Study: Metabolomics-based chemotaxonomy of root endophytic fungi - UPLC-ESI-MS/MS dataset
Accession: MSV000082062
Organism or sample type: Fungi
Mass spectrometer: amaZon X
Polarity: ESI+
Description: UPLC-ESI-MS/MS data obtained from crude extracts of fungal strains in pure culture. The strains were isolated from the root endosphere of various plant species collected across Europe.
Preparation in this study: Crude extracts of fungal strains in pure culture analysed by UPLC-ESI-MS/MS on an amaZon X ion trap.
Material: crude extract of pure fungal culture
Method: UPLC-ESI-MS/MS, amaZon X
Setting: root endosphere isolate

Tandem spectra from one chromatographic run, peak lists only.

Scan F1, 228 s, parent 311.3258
strong (>30%): 275.0444 293.0386
medium (5-30%): 145.0645 167.0274 177.0281 294.0702
weak (<5%): 188.0453 257.1119 276.0245

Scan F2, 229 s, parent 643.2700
strong (>30%): 333.0241 607.0975 608.0425 615.9566 621.0095 623.9086 625.0071 625.9231 626.9861
medium (5-30%): 259.0860 555.0685 577.1003 579.9823 590.1134 597.9103 599.0126 606.0149 625.3986

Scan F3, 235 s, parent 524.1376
strong (>30%): 331.0670 348.0378 349.0703 350.0898 504.0665 506.0942
medium (5-30%): 286.1291 314.0217 320.0538 330.0375 332.0830 351.1270 462.0518 488.1005 489.1095 505.0495 507.0446 508.0584

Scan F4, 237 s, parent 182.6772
strong (>30%): 163.0970
medium (5-30%): 134.9869 139.0320 141.9100 163.9563 164.1815
weak (<5%): 110.9591 122.9902 137.1469 152.9838 165.1782

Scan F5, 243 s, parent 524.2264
strong (>30%): 350.0966 488.0979 506.0772
medium (5-30%): 208.0299 217.9865 314.1235 330.0564 331.0521 332.0571 348.0257 349.0072 364.0502 366.0774 444.0804 470.1124 489.0811 507.0498 508.0400

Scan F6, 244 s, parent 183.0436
strong (>30%): 163.0285
medium (5-30%): 121.0811 123.0881 125.0191 135.1774 141.9903 144.8967 145.1327 164.9682 166.0216 167.1461
weak (<5%): 116.9900

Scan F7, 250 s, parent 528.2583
strong (>30%): 492.0539 510.0888 511.0480
medium (5-30%): 420.0373 474.0999 493.0783
weak (<5%): 402.0990 494.0153 512.0278

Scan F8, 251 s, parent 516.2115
strong (>30%): 168.0891 331.0143 355.1528 422.0603 451.0446 470.9811 473.9982 481.1150 481.9338 487.1399 489.0185 496.9680 497.1231 498.0481 499.0287 499.1979 500.2066
medium (5-30%): 333.0394

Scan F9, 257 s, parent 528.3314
strong (>30%): 492.0708 510.0681 511.0617
medium (5-30%): 179.0771 491.1015 493.0861 509.0270 512.0573
weak (<5%): 365.1321 420.0241 449.0214 494.0205

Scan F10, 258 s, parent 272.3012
strong (>30%): 199.0352 213.0143 227.0118 230.0580 254.9990
medium (5-30%): 144.1252 150.0392 174.9956 175.9844 184.9868 208.9820 213.9751 226.1006 229.0536 253.0087 254.0140
weak (<5%): 161.0280 199.9798

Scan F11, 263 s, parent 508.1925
strong (>30%): 366.0800 472.1020 490.0972 491.1029
medium (5-30%): 160.1116 192.0458 205.9635 330.0714 331.0470 348.0636 349.0623 350.0197 367.0558 428.1103 446.0562 454.1336 473.0828 492.1042

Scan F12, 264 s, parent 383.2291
strong (>30%): 175.0113 190.9921 319.0296 347.0067 364.9926
medium (5-30%): 146.9261 163.0012 202.9719 290.9258 293.0185 304.9827 320.0422 334.9828 335.9879 336.9852 348.0471 364.0141 365.9945

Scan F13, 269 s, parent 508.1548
strong (>30%): 334.1218 366.0555 472.0750 490.0814
medium (5-30%): 192.0345 268.0820 270.0775 314.0712 315.0685 316.0344 332.0511 333.0430 335.0936 348.0303 349.0897 446.1208 454.0678 491.0936

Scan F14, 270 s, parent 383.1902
strong (>30%): 175.0364 176.0585 189.0700 319.0193 335.0437 341.0883 346.0228 347.0100 348.0286 353.0345 355.0473 356.0964 362.9907 363.9917 365.0435 366.0261
medium (5-30%): 307.0400 313.1256

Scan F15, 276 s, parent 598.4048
strong (>30%): 232.0162 250.0378 330.9815 348.9993
medium (5-30%): 183.9986 201.9950 203.0857 203.9221 251.0453 331.9913 350.0270 351.0809 506.0358 562.0095 570.1062 580.0299 581.0437 582.0400

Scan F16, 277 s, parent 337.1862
strong (>30%): 109.1477 151.0832 169.0917
medium (5-30%): 107.0713 169.9111 319.1819
weak (<5%): 151.8583 152.1101 310.2098

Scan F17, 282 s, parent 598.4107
strong (>30%): 250.0318 331.0177 349.0333 561.0462 579.0659 580.0796 581.0459 582.0859
medium (5-30%): 232.0804 250.9761 332.0437 430.9170 554.0870 562.0413 564.0990 565.0670 570.0332 572.0571

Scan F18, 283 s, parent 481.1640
strong (>30%): 313.0856 375.0581 420.9614 462.0634 462.9771 464.0629
medium (5-30%): 285.0947 299.9694 314.0488 330.8939 388.0268 390.0561 391.0352 391.9399 396.0604 446.0174 461.1013 465.0922

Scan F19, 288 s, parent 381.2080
strong (>30%): 335.0087 344.9804 362.9789
medium (5-30%): 159.0287 160.0361 161.0608 175.0324 176.0500 179.0171 189.0200 206.9858 307.0248 316.9975 319.0069 335.9733 345.9598 353.0111 363.9991

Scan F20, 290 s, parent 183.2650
strong (>30%): 139.1085 163.0791 165.1360
medium (5-30%): 119.0020 123.1019 135.1237 139.8968 141.8701 157.9905 163.9592 164.8992 167.1152 172.0845

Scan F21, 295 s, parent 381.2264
strong (>30%): 335.0259 362.9876
medium (5-30%): 159.0262 160.0425 175.0687 176.0441 189.0814 206.9672 307.0004 308.0336 316.9668 319.0554 335.9948 344.9524 346.0051 353.0390 354.0160 364.0092

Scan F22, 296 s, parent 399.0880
strong (>30%): 381.0119
medium (5-30%): 175.0330 176.0472 189.0236 335.0009 336.0075 353.0490 361.9535 363.0273 366.0314 379.0616 380.0338 382.0039
weak (<5%): 160.0437 191.9850 317.9872 350.9968 364.0374

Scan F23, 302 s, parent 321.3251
strong (>30%): 270.9833 288.9948 303.0204
medium (5-30%): 112.9365 151.0110 207.0367 215.0950 229.0941 235.0285 243.0076 271.9987 290.0292 304.9529
weak (<5%): 256.9998 275.0800 285.0742

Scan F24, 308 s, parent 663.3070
strong (>30%): 343.0361 644.0704
medium (5-30%): 344.0420 471.0113 473.0516 487.0235 487.9876 489.0174 490.0318 551.2476 572.0802 607.3198 616.9955 628.1680 635.2827 645.0327 646.0621 647.0078

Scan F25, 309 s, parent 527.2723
strong (>30%): 449.0572 480.0589 491.0543 508.0721 509.0442
medium (5-30%): 300.0351 316.0570 317.0330 318.0519 413.0523 450.0394 462.0558 466.0681 473.0759 481.0906 490.0611 492.0340 510.0365

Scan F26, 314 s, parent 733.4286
strong (>30%): 351.0738 715.0480
medium (5-30%): 259.0515 277.0011 286.9816 305.0210 315.0554 316.0850 333.1186 352.0739 507.0115 525.0019 687.0225 688.0463 697.0320 698.1702 715.9788
weak (<5%): 333.9993

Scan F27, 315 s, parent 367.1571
strong (>30%): 162.9871 175.0134 303.0416 331.0186 349.0220
medium (5-30%): 159.0227 160.9946 164.0503 175.9801 176.9726 186.9999 191.0170 191.9968 303.9881 321.0122 322.0583 332.0187 350.0218

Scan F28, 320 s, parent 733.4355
strong (>30%): 351.0773 715.0524
medium (5-30%): 277.0810 287.0321 305.0713 306.0594 315.0562 333.0434 352.0832 479.0675 489.0020 525.0345 678.9898 687.0047 688.0328 697.0701 698.0863 716.0425

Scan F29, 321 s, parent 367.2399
strong (>30%): 159.0454 163.0323 175.0568 303.0389 321.0686 331.0258 349.0122
medium (5-30%): 161.0338 176.0930 177.0303 187.0435 191.0246 293.0460 304.0347 332.0380 346.9872 348.0115 350.0151

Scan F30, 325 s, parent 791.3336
strong (>30%): 407.0156
medium (5-30%): 408.0146 772.0270 773.0249
weak (<5%): 377.0701 435.9753 771.0454 774.1116

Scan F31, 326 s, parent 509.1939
strong (>30%): 365.0443 461.0477 473.0327 491.0249 492.0400
medium (5-30%): 347.0183 366.0386 382.9878 445.0854 455.1065 462.0251 463.1069 474.0680 482.0850 483.0679 490.0490 490.2160 493.0950

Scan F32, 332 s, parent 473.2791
strong (>30%): 265.0349 281.0105 427.0480 445.0216 446.0530 455.0304
medium (5-30%): 266.0356 282.0235 293.0286 392.9870 409.0477 410.0028 428.0761 429.0473 437.1086 438.0679 456.0365 457.1098

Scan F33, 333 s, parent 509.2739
strong (>30%): 461.0474 473.0179 490.9851
medium (5-30%): 364.9975 444.0565 462.0561 463.0440 474.0168 482.0285 490.0191 492.0345 493.0074
weak (<5%): 347.0456 348.0536 366.0845 445.0876 464.0333 481.0978

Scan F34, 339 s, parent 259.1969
strong (>30%): 135.1029 146.9594 151.0573 187.0980 214.9632 216.0227 227.0074 229.0231 231.0478 239.0380 241.0920
medium (5-30%): 154.9990 171.0844 202.9594 213.1314 221.0219 232.1465 240.2606

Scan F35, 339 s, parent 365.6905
strong (>30%): 337.0236
medium (5-30%): 303.0325 318.9727 331.0270 333.0657 338.0275 347.0181 347.9793
weak (<5%): 159.0303 175.0438 190.9877 291.0539 320.0451 338.9908 349.0443

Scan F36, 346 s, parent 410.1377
strong (>30%): 162.0814 190.0663 283.1888 321.1012 330.9763 349.0063 351.0157 390.1316 391.0594
medium (5-30%): 187.0385 251.1252 284.1518 289.1219 331.9960 333.0393 350.0566 392.1154 393.0207

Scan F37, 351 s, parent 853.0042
strong (>30%): 706.4043 707.4089
medium (5-30%): 398.3110 708.3906
weak (<5%): 399.3029 560.3185

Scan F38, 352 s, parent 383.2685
strong (>30%): 190.9841 319.0046 346.9788
medium (5-30%): 121.0200 163.0193 175.0115 191.9799 203.0276 276.9828 290.9617 320.0224 328.9515 335.1399 337.0387 348.0021 349.0212 365.0419
weak (<5%): 164.0536

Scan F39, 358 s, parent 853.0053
strong (>30%): 706.4057 707.4031 835.0315
medium (5-30%): 398.3256 660.9641 676.9771 708.3744 817.1093 833.0482 834.0094 836.0750
weak (<5%): 380.3565 399.3050 487.0328 505.0233 560.3582 675.0055 678.9919

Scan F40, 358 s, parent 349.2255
strong (>30%): 187.0092 331.0309
medium (5-30%): 175.0098 202.9932 303.0294 321.0153 332.0313
weak (<5%): 159.0771 188.0277

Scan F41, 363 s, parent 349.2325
strong (>30%): 331.0286
medium (5-30%): 159.0622 171.0412 175.0235 187.0210 303.0284 321.0479 331.9834
weak (<5%): 188.0080 203.0035 304.0206

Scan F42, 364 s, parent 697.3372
strong (>30%): 505.0533 523.0465 661.0168 679.0114
medium (5-30%): 319.0206 331.0500 349.0408 487.0235 493.0423 503.0327 506.0664 506.9489 521.0134 522.0073 575.0151 662.0598 669.0650 680.0291

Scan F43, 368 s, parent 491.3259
strong (>30%): 283.0489 299.0392 473.0131
medium (5-30%): 215.0449 255.0046 284.0359 285.0600 300.0273 389.0536 415.0141 437.0139 445.0564 455.0455 456.0503 474.0315
weak (<5%): 286.0494 446.0892

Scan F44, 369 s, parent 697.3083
strong (>30%): 505.0675 520.9894 523.0128 661.0435 679.0196 680.0052
medium (5-30%): 319.0340 331.0472 477.0750 493.0352 495.0395 503.0820 504.0252 506.0457 507.0468 521.9977 574.9938 662.0546

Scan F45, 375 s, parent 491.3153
strong (>30%): 283.0400 299.0097 455.0187 473.0032
medium (5-30%): 215.0347 281.0094 284.0325 285.0438 299.9954 333.1043 389.0307 414.9577 437.0968 445.0346 446.0554 456.0555 457.0269 474.0633

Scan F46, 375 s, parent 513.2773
strong (>30%): 454.9947 495.0258 496.0362 497.0245
medium (5-30%): 305.0739 317.0822 322.0239 323.1062 387.1045 411.0352 427.1956 429.0089 436.9792 445.2000 456.0129 457.1056 467.1024 477.0412

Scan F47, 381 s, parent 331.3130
strong (>30%): 303.0309
medium (5-30%): 231.0447 275.0507 285.0380 287.0381 304.0291 313.0120
weak (<5%): 247.0338 259.0491 289.0622 313.1240

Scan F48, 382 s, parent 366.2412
strong (>30%): 348.0272 349.0158
medium (5-30%): 147.0217 159.0203 175.0085 191.0245 293.0396 319.0162 320.0077 321.0402 330.0317 331.0641 347.0273
weak (<5%): 160.0106 174.0171 187.0247 291.0086 303.0431

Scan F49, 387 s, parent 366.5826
strong (>30%): 159.0476 175.0475 331.0243 347.0354 348.0247 349.0172
medium (5-30%): 177.0410 187.0308 191.0309 193.0192 303.0474 319.0478 320.0515 321.0327 329.0193 332.0373 337.0320 350.0160

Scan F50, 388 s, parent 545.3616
strong (>30%): 527.0892 528.0417 529.0497
medium (5-30%): 337.0829 467.0505 491.0740 499.0763 500.0593 509.0836 510.1282
weak (<5%): 346.9887 511.0602

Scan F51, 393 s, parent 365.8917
strong (>30%): 159.0285 175.0173 347.0390 348.0316
medium (5-30%): 175.9962 187.0246 190.9752 300.9616 318.9970 320.0469 329.0147 330.0200 331.0222 337.0161 348.9910
weak (<5%): 131.1243 303.1114 318.0359

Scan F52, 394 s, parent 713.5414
strong (>30%): 519.0183 649.0197 667.0707 677.0264 695.0482 696.0349
medium (5-30%): 475.0791 493.0332 503.0562 509.0223 520.0115 521.0325 536.9985 538.9927 659.0142 668.0470 678.0717 685.0680

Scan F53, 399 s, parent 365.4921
strong (>30%): 159.0135 319.0156 337.0100 347.0189 348.0115
medium (5-30%): 131.0659 160.0357 175.0048 187.0494 191.0298 206.9930 320.0281 328.9850 330.0007 336.0184 338.0779 346.0879 349.0123

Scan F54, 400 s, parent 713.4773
strong (>30%): 677.0311 695.0054 695.9844
medium (5-30%): 491.0242 503.0926 519.0488 520.0316 521.0553 537.0174 538.0050 649.0630 667.0612 668.0076 678.0385 683.0215 685.0109 693.0597 694.0769

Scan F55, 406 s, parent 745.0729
strong (>30%): 540.9998 550.9544 552.9681 568.9934 696.9874 699.0142 709.0664 715.0071 717.0193 725.0011 727.0119 727.9940
medium (5-30%): 534.9893 653.0511 680.9958 698.0131 700.0515 725.9927

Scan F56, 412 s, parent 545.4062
strong (>30%): 346.9802 527.0488
medium (5-30%): 293.0399 319.0089 320.9955 335.0854 337.0615 449.0031 459.0515 471.0034 485.0021 487.0913 491.0479 492.1179 503.0341 509.0750 528.0157 529.1332

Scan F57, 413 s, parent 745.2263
strong (>30%): 550.9683 552.9944 568.9794 699.0242 709.0230 717.0515 727.0003
medium (5-30%): 523.9469 538.9689 540.9949 551.9938 553.9849 569.9196 653.0823 697.9321 700.0863 725.0261 727.9453

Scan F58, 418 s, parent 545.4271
strong (>30%): 509.0635 527.0373
medium (5-30%): 277.0383 279.0732 319.0588 320.0249 321.0431 337.0756 347.0324 365.0791 463.0513 485.1280 491.0584 492.0408 499.0608 510.0740 528.0620 529.0377

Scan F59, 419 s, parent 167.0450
strong (>30%): 105.1086 164.7556
medium (5-30%): 146.9276

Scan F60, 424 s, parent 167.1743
strong (>30%): 119.0192 156.1776
medium (5-30%): 120.1155

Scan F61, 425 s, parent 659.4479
strong (>30%): 641.2145 642.1910
medium (5-30%): 615.2538 623.1928 624.2288
weak (<5%): 287.9666 306.0816 640.2029 643.2100

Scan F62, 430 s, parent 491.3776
strong (>30%): 347.1747 455.2678 473.2783
medium (5-30%): 329.2141 348.1955 359.2495 365.2160 369.1942 437.3093 438.3277 456.3153 474.2505
weak (<5%): 219.1026 330.1885 331.2448 360.2961 387.1367 472.1766

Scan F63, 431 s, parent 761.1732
strong (>30%): 568.9574 584.9464 741.0170 742.0195 743.0385
medium (5-30%): 361.0192 538.9713 551.0417 566.9976 696.9922 699.0126 711.0061 715.0462 723.0825 724.0466 724.9665 730.9781 744.0350

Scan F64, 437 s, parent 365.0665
strong (>30%): 319.0283 346.0286 347.0144
medium (5-30%): 293.0133 320.0072 337.0541 347.9992
weak (<5%): 187.0250 291.0606 293.9843 335.0350

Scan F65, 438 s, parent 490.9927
strong (>30%): 280.9581 283.0424 347.2096 452.9858 454.0033 455.3314 471.0098 472.0057 473.0889
medium (5-30%): 329.1570 359.2548 385.0861 401.0550 437.2908 456.2995 460.9550 473.3069 474.0331

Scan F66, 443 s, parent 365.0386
strong (>30%): 293.0017 319.0374 346.0166 347.0208 348.0055
medium (5-30%): 190.9876 320.0183 329.0305 337.0025
weak (<5%): 158.9884 175.0051 187.0410 239.9973 291.0320 308.0726 317.0339 335.0223 345.0279

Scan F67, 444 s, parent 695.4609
strong (>30%): 503.0235 521.0267 666.9926 677.0137 678.0063
medium (5-30%): 347.0505 491.0738 493.0106 504.0477 509.0208 519.0447 520.0823 522.0092 649.0152 650.0173 659.0223 668.0305 679.0475

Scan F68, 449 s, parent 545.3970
strong (>30%): 491.0603 509.0693 510.0717 527.0193
medium (5-30%): 278.0293 302.0892 319.0567 320.1066 320.9908 346.9951 451.0532 463.1300 467.0480 468.0275 473.0490 492.1083 499.0914 528.0616

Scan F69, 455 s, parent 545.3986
strong (>30%): 347.0248 467.0638 491.0161 509.0584 527.0502
medium (5-30%): 319.0422 320.0710 321.0321 337.0854 451.0684 468.0584 473.0466 492.0784 499.0520 510.0354 511.0338 528.0422 529.1069

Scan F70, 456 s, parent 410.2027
strong (>30%): 378.0457
medium (5-30%): 190.0602 283.1495 379.0645 391.2094
weak (<5%): 162.1134 284.1729 373.2666 390.1964

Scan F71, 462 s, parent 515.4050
strong (>30%): 310.2563 338.2034 356.2235 471.2223 487.1606
medium (5-30%): 159.9876 209.1974 292.1951 311.2191 339.1725 425.2564 443.2159 469.2083 470.2336 472.2296 488.2172 497.1760
weak (<5%): 357.2328

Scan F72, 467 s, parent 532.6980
strong (>30%): 515.1880
medium (5-30%): 516.1362 517.1502
weak (<5%): 514.4246

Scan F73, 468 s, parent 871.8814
strong (>30%): 825.4826 843.5074 844.5078 853.4542
medium (5-30%): 599.3433 712.4381 713.4096 730.4188 731.4404 740.3978 741.5075 744.4514 758.4727 772.4998 826.4792 827.4614 845.5203 854.4499

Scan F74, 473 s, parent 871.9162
strong (>30%): 825.5154 843.5091 844.4774 853.4445
medium (5-30%): 599.3748 627.3548 631.3365 659.4313 712.3865 713.3947 730.4661 731.4312 740.4195 758.4585 826.4989 827.4755 845.5043 854.4053
